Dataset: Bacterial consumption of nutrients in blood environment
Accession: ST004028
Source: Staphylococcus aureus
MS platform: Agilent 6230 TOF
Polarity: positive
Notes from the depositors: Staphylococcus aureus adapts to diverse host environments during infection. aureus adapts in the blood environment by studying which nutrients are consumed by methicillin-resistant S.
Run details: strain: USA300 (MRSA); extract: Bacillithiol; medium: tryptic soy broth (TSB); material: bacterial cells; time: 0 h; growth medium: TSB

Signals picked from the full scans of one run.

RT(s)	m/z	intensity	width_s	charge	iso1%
564	551.313	1.2e4	10	-	-
564	413.311	1.0e4	16	-	-
564	538.381	8.3e3	47	-	-
565	464.340	2.0e4	15	2	54
565	293.171	8.6e3	12	-	-
565	538.376	7.7e3	18	-	-
565	267.108	7.3e3	8	-	-
566	482.278	1.7e4	93	-	-
566	167.095	1.5e4	24	-	-
566	446.892	1.4e4	59	-	-
566	517.813	1.2e4	14	2	59
566	491.806	8.3e3	14	2	89
566	284.915	7.1e3	39	-	-
567	345.221	8.3e3	27	-	-
568	182.135	1.4e4	9	-	-
568	472.114	1.1e4	96	-	-
568	322.197	8.9e3	15	-	-
568	520.345	8.1e3	79	-	-
570	429.314	1.5e4	9	-	-
570	183.163	1.1e4	106	-	-
570	360.982	9.6e3	100	-	-
570	490.225	8.8e3	191	-	-
570	373.251	8.1e3	56	-	-
571	541.247	8.8e3	29	-	-
571	408.312	8.1e3	25	-	-
572	146.982	1.7e4	190	-	-
572	358.984	1.5e4	124	-	-
572	143.118	1.0e4	25	-	-
572	273.162	9.7e3	10	-	-
572	293.160	7.3e3	12	-	-
572	459.323	7.1e3	20	-	-
573	426.218	1.3e4	90	-	-
573	458.381	1.0e4	86	-	-
573	369.294	7.7e3	27	-	-
574	473.108	2.9e4	96	-	-
574	116.116	1.6e4	55	-	-
574	652.406	1.2e4	12	1	40
574	369.241	9.1e3	34	-	-
575	378.905	1.6e4	98	-	-
575	203.186	1.3e4	29	-	-
576	230.152	1.1e4	11	-	-
576	368.877	7.4e3	153	-	-
577	881.347	8.7e3	5	-	-
578	416.050	1.1e4	97	-	-
578	474.111	8.0e3	94	-	-
580	182.140	1.6e4	62	-	-
581	310.917	1.8e4	140	-	-
581	266.163	9.3e3	11	-	-
582	166.100	8.3e3	20	-	-
582	408.309	8.0e3	12	-	-
584	200.071	9.9e3	13	-	-
584	327.135	9.2e3	25	-	-
585	322.197	8.6e3	12	-	-
585	365.172	8.2e3	17	-	-
586	505.189	1.1e4	106	-	-
586	462.866	8.7e3	45	-	-
587	174.940	2.4e4	93	-	-
587	311.137	1.4e4	22	-	-
587	387.102	8.7e3	52	-	-
588	424.361	8.0e3	179	-	-
589	242.929	2.7e4	142	-	-
589	459.317	1.0e4	34	-	-
589	448.152	7.1e3	74	-	-
590	164.995	2.4e4	53	-	-
590	415.290	1.6e4	69	-	-
590	258.904	1.5e4	34	-	-
590	326.892	1.1e4	39	-	-
590	394.879	1.0e4	37	-	-
591	140.031	2.1e4	72	1	19
591	311.135	1.5e4	19	-	-
592	122.925	3.1e4	26	-	-
592	405.113	2.3e4	85	-	-
592	233.085	1.2e4	51	-	-
592	265.170	1.1e4	18	-	-
592	576.496	1.0e4	71	1	43
592	429.242	9.8e3	40	-	-
592	517.252	9.7e3	10	-	-
592	127.018	8.2e3	101	-	-
593	123.015	1.4e4	67	-	-
593	449.145	7.9e3	70	-	-
594	190.915	1.3e4	31	-	-
594	277.114	9.4e3	32	-	-
594	279.148	7.2e3	33	-	-
595	422.307	2.3e4	80	-	-
595	430.249	1.4e4	50	-	-
595	423.303	7.1e3	29	-	-
596	497.261	1.8e4	74	-	-
596	547.371	8.2e3	94	-	-
596	277.111	8.0e3	8	-	-
596	128.105	8.0e3	88	-	-
596	309.131	8.0e3	27	-	-
597	575.493	2.4e4	66	-	-
598	503.342	9.4e3	78	-	-
598	365.175	7.6e3	22	-	-
598	591.396	7.5e3	99	-	-
598	255.105	7.4e3	39	-	-
599	166.103	8.4e3	12	-	-
599	165.108	7.3e3	41	-	-
600	401.131	1.1e4	55	-	-
600	96.922	9.7e3	72	-	-
